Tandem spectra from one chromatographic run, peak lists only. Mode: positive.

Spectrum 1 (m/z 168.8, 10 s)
106.9 41
108.7 17
122.9 24
150.2 34
150.9 100

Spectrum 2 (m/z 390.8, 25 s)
112.3 9
149.0 100
149.6 4
166.8 42
260.5 12
278.7 31
299.8 15

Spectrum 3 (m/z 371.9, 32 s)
128.7 5
240.6 6
258.8 5
259.5 7
284.7 8
285.5 14
354.8 100
355.7 51

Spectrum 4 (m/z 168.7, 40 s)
96.7 7
106.8 12
109.0 12
122.7 22
150.7 100
152.8 22

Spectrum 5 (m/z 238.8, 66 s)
150.0 11
162.8 100
196.9 12
208.0 5

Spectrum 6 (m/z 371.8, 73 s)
147.0 12
259.6 4
353.7 4
354.8 100
355.9 12

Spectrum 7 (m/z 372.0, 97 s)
110.5 3
146.8 29
240.5 7
258.9 12
284.8 17
354.8 70
355.8 100

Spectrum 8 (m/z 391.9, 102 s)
111.5 8
149.0 100
166.7 52
168.0 11
260.4 12
278.7 78
279.9 26

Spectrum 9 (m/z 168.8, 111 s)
68.8 7
122.7 19
123.9 8
132.7 6
140.4 11
150.7 100

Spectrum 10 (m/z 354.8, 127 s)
266.8 16
284.6 100
301.4 16
302.3 4

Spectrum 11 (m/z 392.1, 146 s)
149.0 100
150.1 6
166.8 45
260.1 10
260.8 9
278.2 11
278.8 58
279.8 3

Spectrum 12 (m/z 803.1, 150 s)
412.4 7
413.0 100
705.1 25
741.0 23
770.9 18
785.1 5
796.9 46

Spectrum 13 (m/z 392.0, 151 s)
149.0 100
166.7 60
167.8 3
259.6 6
260.5 12
278.7 74
279.7 3

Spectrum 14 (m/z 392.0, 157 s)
149.0 100
150.0 3
166.7 65
260.6 16
278.0 7
278.7 79
279.7 6

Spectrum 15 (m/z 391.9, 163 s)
149.0 100
166.7 48
260.4 15
278.7 63

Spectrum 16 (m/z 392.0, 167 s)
112.7 4
149.0 100
166.8 49
259.3 4
260.4 16
278.7 67

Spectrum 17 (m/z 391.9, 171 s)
149.0 100
166.7 53
260.4 21
278.7 67
279.7 3

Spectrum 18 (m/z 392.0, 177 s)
112.5 4
149.0 100
166.2 6
166.8 47
260.4 17
278.7 65

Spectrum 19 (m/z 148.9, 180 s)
88.0 5
101.9 30
104.8 8
114.6 6
116.6 100
120.8 4
130.9 20
133.6 15
134.5 34
148.8 13

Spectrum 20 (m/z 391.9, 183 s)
149.0 100
166.7 55
260.4 22
278.7 84

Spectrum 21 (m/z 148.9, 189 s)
72.7 9
102.5 15
116.7 100
120.7 3
129.8 20
130.8 15
134.0 14
134.7 66
139.5 8
149.3 21

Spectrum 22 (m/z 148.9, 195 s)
92.8 8
102.0 18
105.1 5
115.5 7
116.6 100
130.8 30
132.0 7
134.3 33

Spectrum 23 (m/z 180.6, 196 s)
119.5 8
120.8 14
133.7 21
147.7 4
148.5 17
149.4 26
162.1 39
162.8 100
163.7 5
165.6 34
166.5 4

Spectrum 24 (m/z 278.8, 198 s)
149.1 40
150.9 16
158.7 12
160.7 6
163.4 26
166.7 21
202.5 7
204.6 100
222.8 14
228.0 11
233.0 11
234.4 9
242.9 8
246.7 11
256.8 14
264.5 4

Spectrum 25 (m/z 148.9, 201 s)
101.9 9
105.3 5
116.6 100
121.4 7
130.0 26
130.7 3
131.7 9
134.4 58

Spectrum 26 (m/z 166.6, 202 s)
71.8 8
74.7 10
90.0 12
106.8 11
119.9 10
124.6 7
133.5 24
134.5 16
149.0 37
152.6 100
153.9 17
166.5 23

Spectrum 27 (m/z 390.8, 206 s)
112.6 8
149.0 100
166.7 50
260.0 6
260.6 9
278.7 68

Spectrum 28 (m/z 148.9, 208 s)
72.6 9
83.8 7
102.0 9
108.2 17
116.6 100
129.8 29
131.0 21
133.1 14
134.4 34

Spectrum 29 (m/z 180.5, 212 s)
105.0 21
111.1 12
122.7 34
137.8 4
149.2 47
153.7 21
162.8 100
164.5 31
165.9 9
166.6 44
180.4 10

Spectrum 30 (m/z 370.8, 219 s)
128.5 31
142.7 12
160.8 12
235.9 30
240.5 29
259.1 7
267.3 26
270.8 5
284.7 14
285.4 19
310.6 6
340.5 24
354.8 100
361.2 15
370.4 11

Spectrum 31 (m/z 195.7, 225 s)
152.9 5
162.5 24
163.7 100
177.1 8
178.0 8
181.5 47
192.4 10

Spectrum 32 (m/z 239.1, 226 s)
161.9 14
162.8 100
182.7 5
212.5 12
221.0 16

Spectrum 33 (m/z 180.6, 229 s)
105.0 31
121.8 4
122.8 11
145.5 6
148.8 12
162.8 100
165.4 5
166.5 13

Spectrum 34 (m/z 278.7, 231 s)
148.9 65
149.9 8
151.7 10
166.8 43
204.5 100
217.7 12
222.8 17
232.0 15
234.7 59
258.8 24
259.7 15
261.0 20
261.8 6

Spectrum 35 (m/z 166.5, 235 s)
104.6 53
106.7 12
108.2 11
108.8 29
119.9 27
121.0 9
133.9 11
134.8 69
148.7 100
152.0 20
152.6 28
155.0 4

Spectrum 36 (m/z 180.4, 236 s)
122.9 4
133.6 17
147.5 20
148.9 11
149.7 4
162.2 16
162.9 100
165.7 13
180.2 49

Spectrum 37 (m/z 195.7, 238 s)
72.5 5
132.8 5
152.9 9
162.8 20
163.7 100
178.6 4
180.0 9
181.4 22

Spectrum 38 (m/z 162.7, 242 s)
88.9 9
104.9 40
106.8 19
117.3 24
129.0 4
130.7 44
144.3 12
145.0 100
145.7 11
147.6 49
148.6 57

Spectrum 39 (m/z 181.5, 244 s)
104.9 31
122.8 14
138.6 7
146.3 16
149.0 42
149.8 29
152.6 8
153.8 4
154.7 22
162.9 36
163.8 6
165.9 18
166.9 18
167.6 100

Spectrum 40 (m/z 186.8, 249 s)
98.4 6
120.9 14
126.8 13
150.7 5
151.8 15
153.8 31
154.6 59
158.4 11
167.7 52
168.6 68
169.3 4
170.5 44
171.6 31
172.7 100

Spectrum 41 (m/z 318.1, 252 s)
144.5 4
183.6 4
226.1 10
229.4 5
244.2 8
254.8 24
258.1 6
276.7 16
286.1 100
299.5 10
300.7 19
303.4 7
307.2 6
308.8 4

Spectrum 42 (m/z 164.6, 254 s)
89.9 9
92.2 7
104.7 18
117.8 13
118.7 38
119.8 23
132.1 52
133.0 82
133.7 31
134.8 8
145.9 5
146.7 12
147.5 27
149.6 85
150.5 100

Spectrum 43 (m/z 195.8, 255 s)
88.9 4
119.5 7
151.2 4
162.6 8
163.6 100
180.0 6
181.4 41
192.9 5

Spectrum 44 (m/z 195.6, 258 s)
124.8 10
132.7 11
148.8 7
162.7 23
163.6 100
167.1 10
176.8 11
178.7 4
181.3 18

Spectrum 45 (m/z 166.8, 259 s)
94.8 6
105.0 14
119.8 10
122.9 4
125.0 8
134.7 93
138.6 4
148.2 11
148.9 48
151.6 26
152.4 100
166.7 15

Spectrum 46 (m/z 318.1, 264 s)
128.8 9
181.0 11
226.1 7
243.9 7
245.0 4
250.6 5
251.3 3
255.0 46
258.0 4
263.6 34
274.6 4
277.5 15
282.8 7
286.2 100
291.5 4
300.4 11
301.1 4
302.8 4
303.5 4
304.4 6
308.9 7
309.8 21

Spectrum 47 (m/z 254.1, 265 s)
194.1 70
195.0 100
196.0 9
212.0 8
220.0 6
221.2 4
236.9 73
254.1 14

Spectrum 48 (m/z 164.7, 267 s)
101.9 4
104.9 5
117.7 5
131.7 34
132.7 99
133.8 82
135.4 4
149.5 100
150.5 51

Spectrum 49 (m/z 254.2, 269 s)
194.0 76
195.0 100
196.0 10
211.9 10
220.1 3
237.0 75
254.1 19

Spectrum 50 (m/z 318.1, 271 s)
129.0 4
146.8 4
199.0 4
227.0 4
228.0 3
244.0 17
244.9 9
250.6 12
254.9 27
263.6 44
277.3 4
282.7 15
286.2 100
287.2 4
291.6 5
300.7 16
303.2 4
303.9 3
308.9 4
309.6 9
310.9 4

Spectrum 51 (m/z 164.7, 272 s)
102.6 6
104.3 8
109.1 17
117.8 5
119.7 18
122.3 10
131.7 42
132.7 82
133.6 85
146.2 8
146.9 14
149.6 100
150.6 43
164.6 8

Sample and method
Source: Pseudomonas aeruginosa
Acquired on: LCQ Advantage
Preparation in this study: Culture extracts fractionated into seven fractions (A-G), each run in triplicate; LC-MS/MS on an LCQ Advantage ion trap.
Sample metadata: treatment: untreated; strain: PA14
Project: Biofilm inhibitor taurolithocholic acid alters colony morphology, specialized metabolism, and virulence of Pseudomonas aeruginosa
